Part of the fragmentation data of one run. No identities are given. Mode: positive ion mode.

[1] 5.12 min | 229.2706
229.271 (100), 204.969 (16), 128.952 (28), 110.108 (28)

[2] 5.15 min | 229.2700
229.271 (100), 200.970 (20), 186.962 (17), 173.078 (29)

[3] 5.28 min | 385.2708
385.267 (37), 372.107 (7), 368.311 (6), 325.990 (5), 325.143 (8), 311.750 (7), 203.105 (17), 186.096 (14), 185.092 (100), 175.106 (13), 166.086 (5), 155.083 (7), 106.087 (8), 95.114 (7)

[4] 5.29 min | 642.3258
640.470 (21), 560.411 (35), 450.258 (9), 438.193 (19), 437.195 (100), 402.216 (8), 354.257 (8), 319.153 (8), 270.113 (10), 243.150 (11), 232.132 (10), 193.052 (8), 177.109 (13), 133.086 (12)

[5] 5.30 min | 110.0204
110.018 (100), 99.206 (3), 98.561 (4), 98.513 (43), 96.010 (32), 89.505 (77), 84.281 (5)

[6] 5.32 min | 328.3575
328.357 (100), 326.334 (1), 311.239 (1), 287.025 (1), 269.264 (2), 268.263 (16), 251.009 (1), 248.262 (1), 221.091 (1), 195.138 (3), 177.132 (1), 176.993 (1), 151.111 (1), 98.986 (1)

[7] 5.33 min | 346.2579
344.281 (8), 344.229 (25), 337.674 (20), 329.240 (26), 305.173 (12), 254.992 (15), 250.103 (12), 239.113 (19), 239.086 (14), 227.764 (8), 206.141 (35), 188.128 (100), 185.122 (11), 123.117 (15)

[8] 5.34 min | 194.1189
194.120 (100), 175.920 (22), 113.838 (8)

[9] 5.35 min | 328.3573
328.356 (100), 326.343 (14), 298.925 (2), 287.205 (2), 282.165 (2), 269.266 (5), 268.262 (36), 233.214 (2), 226.212 (3), 176.989 (3), 113.130 (2), 100.989 (3), 75.099 (1)

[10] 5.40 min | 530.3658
528.368 (55), 527.772 (37), 527.303 (51), 514.297 (38), 512.246 (45), 365.212 (38), 358.204 (50), 228.119 (100), 210.108 (42), 207.131 (44), 145.103 (49), 133.088 (75), 103.073 (51), 89.056 (53)

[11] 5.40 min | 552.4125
552.405 (40), 550.629 (100), 506.279 (32), 402.321 (66), 361.221 (33), 358.294 (69), 333.216 (29), 327.196 (37), 226.214 (34), 213.871 (28), 196.128 (28), 186.034 (29), 177.111 (37), 134.087 (28)

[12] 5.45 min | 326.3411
326.341 (100), 324.329 (4), 324.267 (3), 285.285 (2), 267.268 (2), 251.166 (3), 190.973 (2), 180.179 (2), 179.030 (2), 170.099 (4), 128.071 (3), 127.158 (1), 127.086 (5), 123.082 (3)

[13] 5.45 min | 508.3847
508.389 (71), 495.388 (11), 467.302 (10), 465.363 (16), 464.354 (31), 244.951 (9), 227.215 (18), 226.215 (100), 184.042 (11), 177.113 (19), 149.034 (10), 143.110 (11), 133.069 (10), 89.060 (12)

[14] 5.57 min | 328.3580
328.355 (100), 326.341 (32), 311.157 (4), 250.995 (10), 243.074 (3), 241.095 (5), 231.218 (4), 229.192 (2), 226.222 (5), 187.088 (4), 183.136 (3), 172.007 (6), 131.089 (4), 98.985 (5)

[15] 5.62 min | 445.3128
445.308 (100), 430.788 (8), 423.206 (8), 420.230 (7), 408.978 (6), 406.155 (8), 359.238 (10), 356.154 (8), 339.180 (9), 303.227 (7), 301.209 (8), 232.919 (6), 177.115 (11), 123.091 (10)

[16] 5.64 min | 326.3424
326.340 (100), 324.680 (3), 293.212 (4), 285.282 (5), 284.858 (3), 268.862 (5), 268.228 (3), 230.923 (4), 219.161 (3), 183.175 (4), 141.157 (4)

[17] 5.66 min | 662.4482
662.440 (100), 623.395 (4), 503.846 (4), 430.419 (3), 401.195 (3), 397.288 (3), 393.156 (4), 326.121 (3), 301.084 (3), 293.206 (4), 254.246 (4), 219.157 (3), 219.126 (3), 186.083 (3)

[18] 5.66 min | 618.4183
618.413 (100), 616.459 (21), 601.117 (10), 588.348 (8), 558.011 (12), 450.236 (10), 413.261 (8), 399.246 (8), 351.958 (12), 307.170 (16), 233.024 (10), 221.142 (12), 218.120 (10), 159.137 (10)

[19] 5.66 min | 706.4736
706.471 (100), 704.512 (15), 698.797 (10), 686.285 (9), 628.134 (14), 475.286 (11), 452.792 (9), 399.194 (21), 304.291 (9), 232.131 (10), 227.163 (11), 177.112 (10), 155.097 (11), 133.087 (15)

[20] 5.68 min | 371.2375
371.236 (100), 369.239 (22), 369.163 (28), 272.200 (23), 266.095 (27), 232.073 (25), 199.038 (33), 189.041 (33), 187.151 (20), 170.109 (28), 165.946 (22), 127.147 (23), 99.107 (23), 82.948 (30)

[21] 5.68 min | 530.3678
530.370 (100), 528.414 (15), 528.338 (9), 470.153 (9), 448.237 (9), 405.323 (10), 385.205 (14), 274.191 (11), 228.117 (10), 228.097 (10), 210.105 (9), 177.110 (10), 175.091 (11), 172.171 (10)

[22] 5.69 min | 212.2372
212.237 (100), 194.133 (5), 149.943 (6), 98.974 (8)

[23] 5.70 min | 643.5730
316.201 (4), 315.193 (15), 305.302 (25), 304.298 (100), 212.235 (10)

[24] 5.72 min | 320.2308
320.228 (100), 301.214 (17), 274.218 (8), 273.221 (50), 257.188 (8), 255.211 (24), 245.188 (7), 217.157 (7), 203.140 (10), 191.142 (22), 171.116 (10), 165.130 (10), 151.098 (8), 145.101 (7)

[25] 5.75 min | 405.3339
405.332 (38), 387.286 (20), 384.368 (15), 364.354 (16), 362.323 (100), 348.993 (17), 344.225 (15), 327.261 (14), 289.201 (21), 261.805 (15), 256.239 (24), 255.246 (64), 233.201 (20), 212.235 (35)

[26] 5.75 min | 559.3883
559.392 (100), 538.318 (11), 520.338 (8), 519.320 (9), 513.797 (12), 425.279 (9), 371.291 (10), 357.196 (7), 352.226 (9), 315.157 (11), 231.137 (9), 205.136 (7), 177.112 (19), 117.057 (7)

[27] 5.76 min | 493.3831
493.388 (100), 491.318 (24), 453.168 (21), 451.388 (19), 450.383 (90), 373.198 (33), 283.199 (16), 255.246 (62), 254.874 (16), 221.139 (16), 191.127 (19), 134.091 (18), 132.110 (17), 96.092 (20)

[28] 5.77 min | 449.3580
449.361 (100), 447.272 (14), 444.330 (12), 406.354 (58), 374.189 (12), 340.282 (11), 315.206 (15), 296.270 (11), 255.244 (44), 255.209 (11), 212.232 (26), 159.129 (21), 133.065 (11), 129.052 (13)

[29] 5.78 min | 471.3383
471.339 (100), 469.291 (12), 469.228 (10), 436.256 (11), 419.320 (10), 396.150 (11), 365.282 (10), 353.322 (13), 351.128 (10), 331.083 (10), 191.180 (16), 171.116 (15), 145.123 (14), 89.060 (17)

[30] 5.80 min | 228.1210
228.124 (100), 214.935 (3), 209.186 (30), 186.955 (21), 123.118 (9), 107.082 (12), 101.964 (11)

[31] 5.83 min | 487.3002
484.324 (18), 481.283 (19), 425.194 (22), 411.204 (33), 408.359 (57), 407.338 (100), 314.283 (16), 309.179 (17), 272.173 (16), 239.146 (38), 221.135 (17), 205.195 (22), 172.123 (20), 133.085 (21)

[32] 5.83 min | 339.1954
339.198 (100), 323.219 (67), 322.217 (86), 322.086 (54), 319.251 (46), 303.224 (69), 302.220 (40), 284.064 (37), 277.214 (76), 251.146 (44), 249.233 (37), 217.979 (43), 205.123 (37), 169.154 (72)

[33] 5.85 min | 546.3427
543.436 (7), 500.353 (8), 497.820 (5), 488.237 (7), 487.224 (5), 468.388 (11), 290.219 (5), 233.186 (6), 229.125 (9), 228.120 (100), 199.122 (11), 138.033 (6), 133.087 (8), 129.089 (5)

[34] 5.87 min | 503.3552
503.355 (100), 501.323 (11), 501.279 (5), 425.364 (8), 424.363 (18), 419.297 (5), 409.322 (8), 407.335 (10), 317.802 (4), 239.143 (4), 187.148 (12), 175.144 (5), 175.103 (4), 133.087 (5)

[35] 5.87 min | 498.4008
498.397 (100), 496.342 (79), 481.373 (39), 437.302 (11), 419.220 (12), 418.239 (12), 417.237 (19), 417.213 (14), 401.215 (13), 394.793 (11), 303.185 (13), 298.155 (13), 263.188 (12), 133.098 (11)

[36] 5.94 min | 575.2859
575.283 (100), 572.438 (9), 572.381 (4), 497.390 (5), 496.411 (6), 495.390 (21), 455.329 (12), 363.248 (4), 319.222 (8), 301.273 (6), 239.086 (7), 177.112 (7), 133.084 (6), 120.081 (3)

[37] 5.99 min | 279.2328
279.236 (100), 277.093 (45), 261.226 (47), 209.167 (38), 201.165 (46), 195.139 (47), 189.045 (45), 165.123 (45), 159.117 (48), 137.128 (61), 131.086 (52), 110.117 (47), 109.122 (42), 95.084 (51)

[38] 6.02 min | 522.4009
522.399 (70), 478.372 (15), 241.235 (16), 240.231 (100), 212.237 (6)

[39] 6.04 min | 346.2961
346.293 (30), 318.299 (7), 242.237 (5), 241.235 (13), 240.231 (100)

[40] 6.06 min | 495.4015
493.392 (18), 493.315 (6), 493.276 (7), 492.387 (18), 480.371 (7), 479.372 (9), 478.376 (35), 453.210 (6), 449.370 (6), 448.372 (7), 355.282 (10), 255.250 (74), 254.247 (100), 240.232 (37)

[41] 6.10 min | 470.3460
470.343 (100), 453.337 (11), 435.321 (16), 425.338 (8), 407.339 (8), 261.183 (12), 247.172 (7), 233.156 (5), 219.175 (10), 205.157 (5), 201.161 (14), 173.130 (6), 161.131 (12), 119.084 (5)

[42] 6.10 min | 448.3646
448.362 (19), 277.261 (5), 255.247 (9), 254.245 (100), 133.087 (5), 93.070 (4)

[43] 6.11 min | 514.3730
514.375 (100), 512.201 (20), 499.343 (24), 471.341 (48), 457.322 (49), 457.229 (22), 433.242 (24), 431.239 (39), 411.326 (47), 393.306 (23), 377.321 (17), 217.153 (17), 187.145 (26), 177.112 (31)

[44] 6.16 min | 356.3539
356.353 (100), 354.328 (12), 338.336 (15), 331.302 (19), 322.708 (11), 314.300 (8), 313.906 (6), 309.189 (9), 297.178 (8), 228.122 (16), 227.126 (7), 202.172 (7), 189.022 (10), 158.121 (9)

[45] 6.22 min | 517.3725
517.369 (100), 515.342 (4), 514.373 (6), 439.377 (3), 438.385 (29), 434.241 (3), 422.351 (6), 421.354 (14), 377.328 (3), 344.134 (3), 239.143 (4), 227.235 (3), 133.086 (7), 126.982 (3)

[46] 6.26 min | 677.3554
677.351 (100), 675.404 (1), 643.353 (1), 598.461 (1), 598.403 (1), 597.456 (4), 597.403 (2), 577.405 (2), 575.430 (1), 558.399 (2), 557.397 (11), 554.478 (1), 177.112 (1), 89.062 (1)

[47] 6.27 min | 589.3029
589.301 (100), 571.391 (2), 511.398 (3), 510.410 (8), 509.401 (31), 509.336 (3), 469.350 (6), 327.201 (5), 315.284 (4), 309.193 (2), 221.134 (4), 177.117 (3), 133.085 (8), 101.061 (3)

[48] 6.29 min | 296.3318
296.331 (100), 279.231 (3), 278.219 (2), 271.107 (2), 239.236 (1), 228.120 (1), 220.120 (1), 213.020 (1), 188.127 (1), 187.165 (1)

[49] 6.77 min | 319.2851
317.218 (23), 301.212 (80), 298.172 (34), 291.226 (25), 289.135 (24), 274.230 (31), 273.233 (20), 255.208 (75), 254.202 (20), 155.019 (18), 151.098 (100), 133.089 (29), 89.055 (51)

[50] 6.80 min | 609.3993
609.396 (100), 607.387 (4), 606.892 (5), 606.428 (5), 606.390 (4), 531.394 (4), 509.270 (5), 471.376 (3), 424.245 (3), 308.306 (3), 243.234 (4), 171.176 (3), 122.068 (3), 101.062 (4)

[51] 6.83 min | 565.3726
565.369 (100), 563.369 (6), 562.873 (8), 562.364 (7), 463.245 (3), 365.253 (3), 229.221 (4), 228.131 (3), 185.191 (3), 177.110 (3), 171.184 (3), 152.029 (3), 133.084 (3), 131.106 (5)

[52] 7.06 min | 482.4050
480.388 (22), 479.299 (29), 467.383 (25), 466.378 (48), 465.378 (100), 373.221 (31), 283.175 (49), 228.117 (26), 221.134 (22), 183.209 (26), 177.113 (68), 138.905 (22), 133.088 (30), 82.025 (20)

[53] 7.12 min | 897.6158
897.609 (100), 895.492 (3), 895.099 (4), 894.647 (4), 894.584 (4), 893.617 (5), 837.584 (4), 761.299 (4), 759.491 (3), 548.817 (3), 526.826 (4), 456.966 (5), 410.288 (3), 329.145 (3)

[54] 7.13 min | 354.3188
354.320 (100), 352.360 (8), 352.315 (11), 338.345 (12), 336.304 (20), 332.302 (14), 331.303 (43), 313.290 (13), 228.116 (9), 201.163 (7), 129.078 (7), 101.039 (9), 99.063 (7), 96.014 (9)

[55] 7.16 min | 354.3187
354.316 (100), 336.307 (6), 332.303 (20), 331.302 (35), 314.307 (6), 313.288 (8), 296.327 (10), 243.214 (8), 195.095 (7), 188.150 (7), 167.129 (9), 147.085 (10), 113.078 (13), 101.042 (7)

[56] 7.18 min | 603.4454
603.445 (100), 601.423 (2), 601.354 (2), 575.415 (2), 523.397 (2), 469.323 (3), 463.297 (2), 377.178 (2), 264.049 (2), 243.187 (2), 179.117 (2), 141.152 (2), 127.148 (2), 127.110 (2)

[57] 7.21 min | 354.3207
354.317 (100), 352.412 (16), 352.394 (18), 336.312 (10), 332.309 (19), 331.306 (77), 295.187 (11), 275.236 (13), 228.115 (14), 161.128 (13), 160.949 (12), 119.085 (15), 99.074 (10), 97.047 (22)

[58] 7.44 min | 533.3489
533.343 (100), 531.273 (7), 530.843 (7), 475.297 (10), 427.303 (12), 363.165 (11), 357.335 (7), 326.275 (8), 325.269 (25), 291.691 (9), 249.139 (7), 228.120 (27), 133.090 (13), 103.082 (9)

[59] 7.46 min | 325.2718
325.270 (100), 311.349 (1), 267.125 (2), 261.963 (1), 103.075 (2)

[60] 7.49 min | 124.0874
124.127 (5), 124.086 (100), 124.037 (11), 123.966 (16), 123.088 (7)

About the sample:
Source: Homo sapiens
Acquired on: maXis
Preparation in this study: Skin swab extracts analysed by LC-MS/MS on a maXis qTOF instrument.
Material: skin swab extract
Study: skin swabs
